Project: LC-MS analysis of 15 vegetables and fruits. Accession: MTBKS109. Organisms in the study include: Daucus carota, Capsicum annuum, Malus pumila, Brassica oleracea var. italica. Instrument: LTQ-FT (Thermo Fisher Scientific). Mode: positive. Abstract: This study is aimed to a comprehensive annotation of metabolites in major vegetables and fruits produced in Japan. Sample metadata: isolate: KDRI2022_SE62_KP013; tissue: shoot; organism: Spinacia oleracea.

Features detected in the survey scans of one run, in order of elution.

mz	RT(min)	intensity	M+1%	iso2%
498.259	75.10	2.0e4	-	-
967.419	75.10	1.6e4	-	-
1005.471	75.10	1.5e4	-	-
304.264	75.10	1.4e4	-	-
1104.570	75.16	8.8e4	62	-
732.882	75.16	2.0e4	128	-
667.253	75.16	1.5e4	-	-
807.380	75.25	1.7e5	45	-
627.282	75.25	3.3e4	33	-
781.400	75.25	1.5e4	-	-
839.367	75.25	1.4e4	-	-
453.337	75.31	1.6e4	-	-
824.401	75.39	5.6e4	63	-
452.277	75.39	1.7e4	-	-
641.260	75.45	1.1e5	41	-
366.263	75.53	5.1e4	20	-
383.242	75.53	2.0e4	-	-
857.317	75.53	1.5e4	-	-
394.295	75.61	3.9e4	-	-
840.397	75.61	1.4e4	-	-
451.316	75.78	7.3e4	27	-
282.052	75.78	4.7e4	14	-
464.276	75.78	1.8e4	-	-
717.345	76.07	8.2e4	37	-
701.372	76.07	4.6e4	35	-
615.406	76.07	1.5e4	36	-
679.389	76.13	1.6e5	37	10
661.379	76.13	1.0e5	39	-
355.284	76.13	9.7e4	23	-
499.326	76.13	5.2e4	28	-
517.339	76.13	2.6e4	-	-
337.273	76.13	1.9e4	-	-
480.307	76.20	4.9e4	-	-
344.052	76.20	2.1e4	-	-
629.297	76.29	1.4e5	43	-
1146.616	76.29	4.5e4	-	-
439.357	76.29	1.7e4	-	-
402.358	76.29	1.6e4	-	-
556.280	76.38	1.1e5	31	9
540.307	76.38	4.8e4	-	-
677.021	76.38	4.4e4	-	-
184.073	76.38	3.9e4	-	-
795.956	76.38	2.8e4	81	-
830.608	76.38	2.1e4	-	-
103.667	76.38	1.4e4	-	-
537.298	76.46	5.5e4	48	-
545.283	76.46	5.1e4	53	-
1063.107	76.46	3.9e4	-	-
278.639	76.46	3.2e4	32	-
803.943	76.46	3.1e4	-	-
964.823	76.46	2.0e4	-	-
518.470	76.46	1.9e4	-	-
518.524	76.46	1.8e4	-	-
518.148	76.46	1.8e4	35	-
518.175	76.46	1.8e4	-	-
190.050	76.62	1.9e4	-	-
452.277	76.76	7.3e4	-	-
344.352	76.76	2.2e4	-	-
608.284	76.91	3.0e4	32	-
468.308	77.07	1.7e5	23	-
620.363	77.07	2.4e4	-	-
453.280	77.24	1.8e4	-	-
440.276	77.34	1.7e4	-	-
809.395	77.45	1.1e5	47	13
826.420	77.45	4.4e4	48	20
641.255	77.45	1.7e4	-	-
717.346	77.50	3.4e4	35	-
733.377	77.50	2.4e4	-	-
625.266	77.50	1.8e4	-	-
439.357	77.50	1.5e4	-	-
696.416	77.57	1.2e5	43	-
679.390	77.63	9.8e4	31	-
355.284	77.63	7.8e4	26	-
517.341	77.63	3.6e4	-	-
661.377	77.63	2.3e4	-	-
480.293	77.63	2.0e4	-	-
263.236	77.63	1.9e4	-	-
545.283	77.70	8.2e4	60	-
518.200	77.70	4.9e4	45	-
747.086	77.70	4.7e4	-	-
278.639	77.70	3.5e4	-	-
830.608	77.70	3.5e4	36	-
583.256	77.70	3.4e4	-	-
544.782	77.70	2.8e4	-	-
518.497	77.70	2.6e4	-	-
967.412	77.70	2.0e4	-	-
751.764	77.70	1.8e4	-	-
556.280	77.77	1.5e5	28	11
537.298	77.77	7.8e4	71	-
540.306	77.77	7.5e4	29	-
673.218	77.77	7.2e4	-	-
675.747	77.77	6.5e4	-	-
614.738	77.77	6.5e4	-	-
1062.602	77.77	6.5e4	114	-
803.944	77.77	6.1e4	46	-
750.200	77.77	5.6e4	-	-
612.645	77.77	5.0e4	-	-
843.094	77.77	5.0e4	-	-
962.239	77.77	4.2e4	-	-
795.959	77.77	4.0e4	97	-
671.962	77.77	3.9e4	-	-
674.480	77.77	3.8e4	-	-
286.625	77.77	3.2e4	-	-
1054.615	77.77	2.8e4	150	-
500.313	77.77	2.7e4	-	-
518.523	77.77	2.6e4	-	-
1062.090	77.77	2.5e4	-	-
103.667	77.77	2.2e4	-	-
518.096	77.77	2.0e4	77	-
518.575	77.77	1.9e4	-	-
518.045	77.77	1.8e4	88	-
518.122	77.77	1.7e4	63	-
184.074	77.77	1.6e4	-	-
1036.139	77.77	1.6e4	-	-
518.070	77.77	1.5e4	-	-
611.286	77.85	4.2e4	50	-
615.794	77.85	2.2e4	-	-
847.069	77.85	1.6e4	-	-
562.947	77.85	1.5e4	-	-
570.322	77.93	3.7e4	-	-
643.277	77.99	1.9e4	-	-
335.259	77.99	1.6e4	-	-
633.413	78.07	1.5e4	-	-
423.274	78.15	1.4e5	26	-
620.363	78.15	9.8e4	32	-
500.285	78.29	2.2e4	-	-
494.324	78.38	7.0e4	25	-
284.331	78.45	6.9e4	-	-
324.207	78.45	2.6e4	21	-
995.612	78.52	2.7e4	54	-
516.248	78.60	2.4e4	-	-
275.201	78.60	1.5e4	-	-
527.261	78.89	3.1e4	25	-
506.330	78.98	3.3e4	32	-
771.322	78.98	3.2e4	39	-
325.255	78.98	1.5e4	-	-
746.286	79.03	3.0e4	46	-
627.281	79.08	2.9e4	34	-
730.291	79.08	1.9e4	-	-
452.277	79.14	6.4e4	24	-
637.379	79.27	1.9e5	35	9
693.346	79.27	1.4e5	33	16
677.371	79.27	7.9e4	36	7
659.308	79.27	7.1e4	41	-
475.326	79.27	7.1e4	25	-
493.337	79.27	7.1e4	-	-
643.314	79.27	6.9e4	38	-
313.273	79.27	3.8e4	20	-
347.172	79.27	1.8e4	-	-
283.263	79.48	3.3e4	-	-
633.413	79.72	3.7e4	-	-
650.418	79.72	3.1e4	48	-
516.249	79.86	2.4e4	30	-
337.274	79.92	1.5e5	21	-
460.282	79.92	6.0e4	24	-
279.136	79.92	2.9e4	-	-
497.268	79.92	2.6e4	58	-
1432.871	79.92	2.6e4	97	-
505.253	79.92	2.3e4	-	-
964.823	79.92	1.9e4	-	-
306.278	79.92	1.8e4	-	-
287.123	79.92	1.6e4	-	-
500.275	79.92	1.5e4	-	-
971.607	79.92	1.4e4	-	-
494.324	79.98	1.8e5	25	5
314.341	79.98	2.8e4	-	-
478.215	79.98	2.1e4	39	-
478.186	79.98	1.5e4	-	-
1270.689	80.04	4.7e4	68	29
600.411	80.04	2.0e4	-	-
962.577	80.10	3.2e4	-	-
343.266	80.22	4.2e4	-	-
374.363	80.29	1.2e5	27	-
617.420	80.39	5.2e4	44	-
634.422	80.39	4.5e4	44	-
793.401	80.39	2.9e4	-	-
815.381	80.39	2.1e4	46	-
520.267	80.47	1.2e5	26	-
831.355	80.47	4.2e4	51	23
863.452	80.47	1.6e4	-	-
393.351	80.47	1.5e4	-	-
625.266	80.56	6.8e4	41	-
359.261	80.62	2.0e4	-	-
368.352	80.68	5.7e4	23	-
511.290	80.80	9.4e4	25	-
529.301	80.80	7.4e4	24	-
627.280	80.80	6.4e4	39	-
646.417	80.80	3.7e4	46	-
675.748	80.80	3.6e4	-	-
962.250	80.80	2.4e4	-	-
243.211	80.80	2.3e4	-	-
643.316	80.80	2.2e4	-	-
1049.114	80.80	2.0e4	-	-
674.486	80.80	1.9e4	-	-
1082.550	80.80	1.5e4	-	-
335.258	80.85	1.9e5	24	-
1046.662	80.85	1.9e5	62	17
546.363	80.85	1.4e5	29	-
1029.637	80.85	1.4e5	61	21
1051.617	80.85	1.3e5	68	-
